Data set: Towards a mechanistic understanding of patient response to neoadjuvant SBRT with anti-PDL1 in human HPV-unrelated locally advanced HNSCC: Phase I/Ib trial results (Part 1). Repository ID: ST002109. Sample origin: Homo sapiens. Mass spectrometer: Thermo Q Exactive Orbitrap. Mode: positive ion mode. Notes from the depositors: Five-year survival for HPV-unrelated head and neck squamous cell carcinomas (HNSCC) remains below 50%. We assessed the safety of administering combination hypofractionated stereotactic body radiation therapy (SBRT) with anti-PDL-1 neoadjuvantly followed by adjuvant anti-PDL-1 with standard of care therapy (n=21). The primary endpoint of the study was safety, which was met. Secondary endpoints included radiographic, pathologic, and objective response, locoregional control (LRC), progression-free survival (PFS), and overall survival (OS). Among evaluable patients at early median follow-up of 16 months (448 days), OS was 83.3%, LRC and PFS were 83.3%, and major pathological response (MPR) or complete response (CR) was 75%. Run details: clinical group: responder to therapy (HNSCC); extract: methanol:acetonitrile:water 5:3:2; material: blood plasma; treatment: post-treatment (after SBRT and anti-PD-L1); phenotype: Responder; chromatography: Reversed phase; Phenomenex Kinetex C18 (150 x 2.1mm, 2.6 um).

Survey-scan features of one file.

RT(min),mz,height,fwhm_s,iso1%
0.04,217.105,2.0e4,5,-
0.05,521.117,2.4e4,4,-
0.06,132.004,2.4e4,3,-
0.06,129.102,2.3e4,3,-
0.06,85.085,2.1e4,3,-
0.06,613.162,2.0e4,4,-
0.07,181.988,2.1e4,4,-
0.10,200.091,2.1e4,5,-
0.10,150.055,2.1e4,6,-
0.11,82.014,1.8e4,2,-
0.12,200.996,2.2e4,10,-
0.12,485.112,2.2e4,8,-
0.12,169.997,2.1e4,8,-
0.12,118.032,2.1e4,15,-
0.12,188.128,2.6e4,10,-
0.12,595.134,2.3e4,3,-
0.12,227.022,2.2e4,2,-
0.12,163.112,2.1e4,5,-
0.12,171.076,1.8e4,2,-
0.13,613.162,2.0e4,2,-
0.14,113.096,2.4e4,5,-
0.14,138.986,2.1e4,6,-
0.15,129.139,2.4e4,5,-
0.15,125.043,2.3e4,6,-
0.15,153.054,2.2e4,3,-
0.16,224.128,2.1e4,5,-
0.16,158.986,2.0e4,3,-
0.17,90.977,3.1e4,16,-
0.17,225.185,2.6e4,11,-
0.17,90.508,2.2e4,6,-
0.18,102.536,1.1e5,14,-
0.18,181.988,2.5e4,2,-
0.18,263.149,2.5e4,5,-
0.18,109.065,2.4e4,8,-
0.18,184.961,2.4e4,3,-
0.18,163.075,2.1e4,7,-
0.19,129.055,1.1e5,4,-
0.19,127.058,2.4e4,11,-
0.21,174.976,2.2e4,12,-
0.22,138.986,2.3e4,3,-
0.22,200.201,2.2e4,5,-
0.22,116.972,2.1e4,10,-
0.22,116.966,2.1e4,7,-
0.23,150.055,1.9e4,5,-
0.23,171.076,1.8e4,5,-
0.23,130.077,1.7e4,3,-
0.24,129.055,1.0e5,3,-
0.25,158.986,2.1e4,3,-
0.25,87.005,2.0e4,5,-
0.27,126.956,2.1e4,3,-
0.28,73.029,2.4e4,14,-
0.28,202.107,1.8e4,5,-
0.28,224.128,2.4e4,11,-
0.28,132.004,2.1e4,4,-
0.28,169.997,2.1e4,5,-
0.28,162.112,2.0e4,5,-
0.29,129.055,1.2e5,7,-
0.29,103.087,3.0e4,24,-
0.29,658.224,2.9e4,16,-
0.29,88.113,2.8e4,6,-
0.29,150.091,2.6e4,16,-
0.29,137.071,2.4e4,15,-
0.29,140.996,2.4e4,9,-
0.29,263.149,2.3e4,15,-
0.29,253.216,2.3e4,12,-
0.29,149.953,2.2e4,5,-
0.29,140.987,2.1e4,2,-
0.29,139.963,2.0e4,5,-
0.30,175.086,2.2e4,3,-
0.30,163.112,2.2e4,7,-
0.30,211.133,2.1e4,11,-
0.30,200.092,1.9e4,3,-
0.30,109.029,2.1e4,4,-
0.32,156.984,2.9e4,10,-
0.32,174.991,2.4e4,4,-
0.32,92.523,2.3e4,8,-
0.32,120.066,2.2e4,2,-
0.32,138.995,2.0e4,5,-
0.32,127.058,1.9e4,2,-
0.32,130.017,2.3e4,18,-
0.33,201.148,2.5e4,16,-
0.33,158.986,2.2e4,4,-
0.34,730.244,2.5e4,8,-
0.34,146.030,2.5e4,12,-
0.34,281.247,2.5e4,2,-
0.34,217.105,2.5e4,15,-
0.34,171.076,2.4e4,4,-
0.34,305.178,2.2e4,2,-
0.34,85.085,2.1e4,14,-
0.34,109.065,2.1e4,10,-
0.35,119.082,3.1e4,29,-
0.35,129.091,2.7e4,26,-
0.35,121.040,2.6e4,22,-
0.35,129.139,2.4e4,5,-
0.35,220.953,2.4e4,15,-
0.35,115.029,2.3e4,4,-
0.36,127.058,2.5e4,7,-
0.36,116.972,2.2e4,7,-
0.36,168.055,2.2e4,3,-
0.36,205.107,2.1e4,4,-
0.37,127.967,2.5e4,7,-
0.38,331.284,2.2e4,3,-
0.38,133.101,2.1e4,2,-
0.38,174.991,2.7e4,2,-
0.38,106.050,2.7e4,7,-
0.38,143.081,2.5e4,6,-
0.38,107.086,2.4e4,21,-
0.38,119.086,2.4e4,4,-
0.40,200.991,2.5e4,7,-
0.40,181.988,2.3e4,9,-
0.40,211.133,2.0e4,9,-
0.40,120.081,1.9e4,3,-
0.40,611.187,2.5e4,12,-
0.40,117.935,2.4e4,17,-
0.40,182.092,2.1e4,14,-
0.41,129.054,1.2e5,13,-
0.41,182.058,3.1e4,28,-
0.41,188.128,2.9e4,16,-
0.41,179.106,2.5e4,11,-
0.41,109.029,2.5e4,4,-
0.41,158.986,2.2e4,3,-
0.41,82.015,2.0e4,6,-
0.41,179.091,2.0e4,6,-
0.43,253.216,2.7e4,9,-
0.43,130.159,2.7e4,9,-
0.43,129.139,2.4e4,3,-
0.43,142.939,1.8e4,5,-
0.45,167.081,2.5e4,13,-
0.45,359.028,2.4e4,10,-
0.45,193.122,2.6e4,16,-
0.45,174.957,2.5e4,7,-
0.45,175.086,2.4e4,5,-
0.45,200.201,2.3e4,13,-
0.45,241.179,2.2e4,5,-
0.45,196.097,2.2e4,9,-
0.45,108.056,1.9e4,2,-
0.46,94.066,2.7e4,17,-
0.46,88.113,2.7e4,6,-
0.47,159.065,2.5e4,9,-
0.47,138.986,2.2e4,9,-
0.47,164.920,2.1e4,5,-
0.47,200.996,2.6e4,17,-
0.47,148.097,2.3e4,4,-
0.47,117.935,2.1e4,2,-
0.49,305.179,2.5e4,5,-
0.49,162.112,2.4e4,8,-
0.49,129.139,2.3e4,3,-
0.49,155.994,2.3e4,3,-
0.49,125.003,2.3e4,10,-
0.49,109.522,2.1e4,2,-
0.50,217.106,2.3e4,5,-
0.50,126.956,2.1e4,3,-
0.51,109.029,2.2e4,4,-
0.51,117.960,2.0e4,6,-
0.51,168.102,2.6e4,28,-
0.51,171.076,2.2e4,8,-
0.55,193.002,1.3e5,3,-
0.55,115.958,1.3e5,2,-
0.55,156.984,2.7e5,3,-
0.55,211.039,2.4e5,3,-
0.55,188.023,2.3e5,3,-
0.55,170.012,2.1e5,3,-
0.55,177.051,1.8e5,2,-
0.55,270.964,1.7e5,2,-
0.55,260.977,1.6e5,3,-
0.55,177.007,1.6e5,3,-
0.55,276.954,1.6e5,3,-
0.55,258.944,1.6e5,1,-
0.55,247.948,1.6e5,2,-
0.55,133.968,1.5e5,1,-
0.55,159.014,1.5e5,2,-
0.55,163.002,1.3e5,2,-
0.55,193.028,1.2e5,2,-
0.55,177.024,1.2e5,3,-
0.55,155.013,1.1e5,3,-
0.55,288.051,1.0e5,2,-
0.55,229.938,8.7e4,2,-
0.55,158.981,8.6e4,2,-
0.55,146.996,8.2e4,2,-
0.55,198.011,7.7e4,2,-
0.56,172.045,1.3e5,2,-
0.56,136.001,8.8e4,2,-
0.56,119.988,6.7e4,2,-
0.56,278.987,6.6e4,1,-
0.56,118.548,1.6e5,2,-
0.56,99.045,1.3e5,2,-
0.56,161.029,1.0e5,2,-
0.57,143.004,2.2e5,2,-
0.57,286.025,2.1e5,2,-
0.57,161.014,9.9e4,2,-
0.57,156.014,2.5e5,2,-
0.57,68.983,2.0e5,2,-
0.57,96.535,1.9e5,3,-
0.57,218.983,1.9e5,3,-
0.57,170.041,1.8e5,2,-
0.57,174.025,1.5e5,2,-
0.57,310.953,1.5e5,1,-
0.57,89.546,1.4e5,1,-
0.57,268.961,1.2e5,3,-
0.57,268.015,1.2e5,2,-
0.57,197.040,1.1e5,2,-
0.57,103.548,1.1e5,1,-
0.57,107.001,8.1e4,2,-
0.58,186.018,2.7e5,4,-
0.58,157.004,2.6e5,2,-
0.58,147.999,2.6e5,1,-
0.58,213.018,2.4e5,2,-
0.58,168.512,2.4e5,1,-
0.58,136.008,2.3e5,2,-
0.58,181.028,2.2e5,2,-
0.58,106.024,2.2e5,3,-
0.58,328.897,2.2e5,2,-
0.58,346.908,2.1e5,2,-
0.58,286.942,1.9e5,1,-
0.58,177.996,1.9e5,2,-
0.58,291.976,1.6e5,2,-
0.58,165.051,1.6e5,1,-
0.58,190.002,1.6e5,2,-
0.58,238.000,1.5e5,2,-
0.58,144.992,1.4e5,3,-
0.58,177.518,1.3e5,2,-
0.58,107.031,1.3e5,3,-
0.58,196.973,1.3e5,3,-
0.58,80.035,1.2e5,2,-
0.58,92.041,1.1e5,2,-
0.58,145.496,1.0e5,2,-
0.58,140.002,9.5e4,2,-
0.58,92.043,7.9e4,2,-
0.58,79.517,2.6e5,2,-
0.58,106.029,2.5e5,2,-
0.58,84.011,2.5e5,1,-
0.58,396.885,2.2e5,2,-
0.58,212.978,2.0e5,1,-
0.58,103.532,1.9e5,2,-
0.58,126.983,1.7e5,1,-
0.59,532.860,2.6e5,1,-
0.59,600.847,2.6e5,1,-
0.59,80.989,2.5e5,2,-
0.59,101.528,2.5e5,2,-
0.59,67.511,2.5e5,2,-
0.59,93.025,2.5e5,2,-
0.59,264.960,2.3e5,2,-
0.59,143.011,2.1e5,2,-
0.59,394.918,1.8e5,1,-
0.59,157.028,1.7e5,2,-
0.59,113.529,1.6e5,2,-
0.59,651.121,1.5e5,3,-
0.59,92.024,1.4e5,2,-
0.59,74.976,1.4e5,2,-
0.59,142.034,9.8e4,3,-
0.59,332.948,2.7e5,2,-
0.59,292.914,2.5e5,1,-
0.59,501.085,2.5e5,4,-
0.59,180.044,2.3e5,2,-
0.59,674.850,2.1e5,2,-
0.59,337.074,2.0e5,6,-
0.59,650.123,1.8e5,3,-
0.59,224.927,1.8e5,2,-
0.59,560.131,1.8e5,3,-
0.59,134.012,1.7e5,3,-
0.59,388.856,1.7e5,1,-
0.59,91.528,1.3e5,2,-
0.59,112.038,1.2e5,2,-
0.59,206.954,1.1e5,2,-
0.60,660.805,2.7e5,2,-
0.60,544.893,2.7e5,2,-
0.60,749.821,2.6e5,2,-
0.60,309.130,2.6e5,9,-
0.60,306.893,2.6e5,1,-
0.60,968.793,2.4e5,1,-
0.60,524.832,2.4e5,2,-
0.60,728.793,2.3e5,1,-
0.60,485.112,2.3e5,6,-
0.60,796.780,2.2e5,1,-
0.60,647.840,1.9e5,1,-
0.60,577.102,1.7e5,4,-
0.60,864.767,1.4e5,1,-
0.60,634.149,1.1e5,4,-
0.60,775.827,2.1e5,1,-
0.60,817.809,2.0e5,1,-
0.60,741.833,1.9e5,1,-
0.61,170.092,2.8e5,4,-
0.61,301.141,2.6e5,5,-
0.61,197.101,2.0e5,2,-
0.61,474.939,1.8e5,2,-
0.61,207.050,1.7e5,2,-
0.61,216.014,1.6e5,2,-
0.61,745.344,1.5e5,1,-
0.61,155.079,1.5e5,4,-
0.61,406.952,1.3e5,2,-
0.61,542.927,1.3e5,2,-
0.61,135.053,8.5e4,2,-
0.62,776.792,2.7e5,2,-
0.62,342.860,2.7e5,2,-
0.62,276.871,2.7e5,2,-
0.62,616.855,2.6e5,1,-
0.62,608.868,2.6e5,2,-
0.62,844.779,2.6e5,2,-
0.62,188.175,2.5e5,2,-
0.62,753.331,2.4e5,1,70
0.62,912.765,2.4e5,2,-
0.62,411.093,2.4e5,4,-
0.62,185.042,2.4e5,3,-
0.62,328.884,2.3e5,2,-
0.62,954.746,2.3e5,2,-
0.62,964.779,2.3e5,2,-
0.62,624.844,2.3e5,2,-
0.62,633.149,2.2e5,5,-
0.62,668.868,2.0e5,1,-
0.62,736.855,1.9e5,2,-
0.62,427.067,1.8e5,3,-
0.62,810.783,1.7e5,1,-
0.62,878.771,1.3e5,1,-
0.62,189.052,1.3e5,2,-
0.62,82.027,1.2e5,4,-
0.62,257.078,1.2e5,3,-
0.62,905.779,1.1e5,2,-
0.62,502.086,1.1e5,3,-
0.62,480.833,1.0e5,1,-
0.62,317.114,9.4e4,3,-
0.62,255.120,9.3e4,2,-
0.62,708.805,2.5e5,2,-
0.62,192.910,2.4e5,1,-
0.62,84.912,2.0e5,2,-
0.62,79.990,1.9e5,2,-
0.62,189.134,1.1e5,2,-
0.63,271.951,2.8e5,2,-
0.63,410.976,2.7e5,1,-
0.63,598.964,2.7e5,2,-
0.63,285.988,2.5e5,2,-
0.63,614.938,2.1e5,1,-
0.63,165.988,2.3e5,2,-
0.63,222.988,2.3e5,1,-
0.63,296.066,8.6e4,1,-
0.64,207.998,2.6e5,1,-
0.64,209.012,2.2e5,2,-
0.64,237.973,1.8e5,2,-
0.64,298.052,1.8e5,5,-
0.64,114.893,1.7e5,4,-
0.64,236.041,1.5e5,1,-
0.64,284.994,9.0e4,2,-
0.64,139.531,1.9e5,2,-
0.65,378.925,2.4e5,2,-
0.65,376.928,2.2e5,2,-
0.65,154.084,2.7e5,2,-
0.65,367.121,2.5e5,1,-
0.65,143.081,2.3e5,2,-
0.65,80.050,2.3e5,2,-
0.65,157.061,1.9e5,5,-
0.65,298.100,1.9e5,2,-
0.65,152.052,1.7e5,2,-
0.65,201.030,1.4e5,3,-
0.65,142.048,1.3e5,3,-
0.65,127.087,9.0e4,3,-
0.65,87.056,8.8e4,4,-
0.66,215.016,2.8e5,2,-
0.66,181.009,2.7e5,1,-
0.66,158.081,2.6e5,1,-
0.66,348.070,2.5e5,4,-
0.66,245.076,2.5e5,1,-
0.66,157.097,2.5e5,1,-
0.66,232.044,2.5e5,1,-
0.66,226.128,2.4e5,1,-
0.66,113.035,2.3e5,2,-
0.66,154.047,2.2e5,2,-
0.66,233.982,2.2e5,2,-
0.66,110.060,2.1e5,70,-
0.66,126.053,2.1e5,2,-
0.66,169.977,2.1e5,1,-
0.66,174.014,2.0e5,2,-
0.66,202.118,2.0e5,1,-
0.66,132.987,1.9e5,6,-
0.66,290.159,1.6e5,2,-
0.66,263.013,1.6e5,4,-
0.66,142.086,1.4e5,1,-
0.66,171.062,1.4e5,5,-
0.66,178.134,1.4e5,3,-
0.66,98.513,1.3e5,4,-
0.66,115.051,1.3e5,3,-
0.66,141.959,1.1e5,1,-
0.66,332.094,9.4e4,3,-
0.66,227.079,2.4e5,2,-
0.66,182.985,2.3e5,3,-
0.66,199.046,2.0e5,3,-
0.66,275.110,1.9e5,1,-
0.66,153.066,1.9e5,3,-
0.66,115.039,1.7e5,68,-
0.66,163.060,1.3e5,11,-
0.66,96.045,1.3e5,12,-
0.66,210.050,1.1e5,2,-
0.67,97.534,2.5e5,2,-
0.67,277.019,1.4e5,2,-
0.67,192.065,9.9e4,2,-
0.67,140.903,2.6e5,2,-
0.67,110.020,2.6e5,3,-
0.67,156.027,2.2e5,3,-
0.67,199.990,1.8e5,3,-
0.67,158.003,1.7e5,3,-
0.67,158.012,1.4e5,2,-
0.67,181.026,1.1e5,4,-
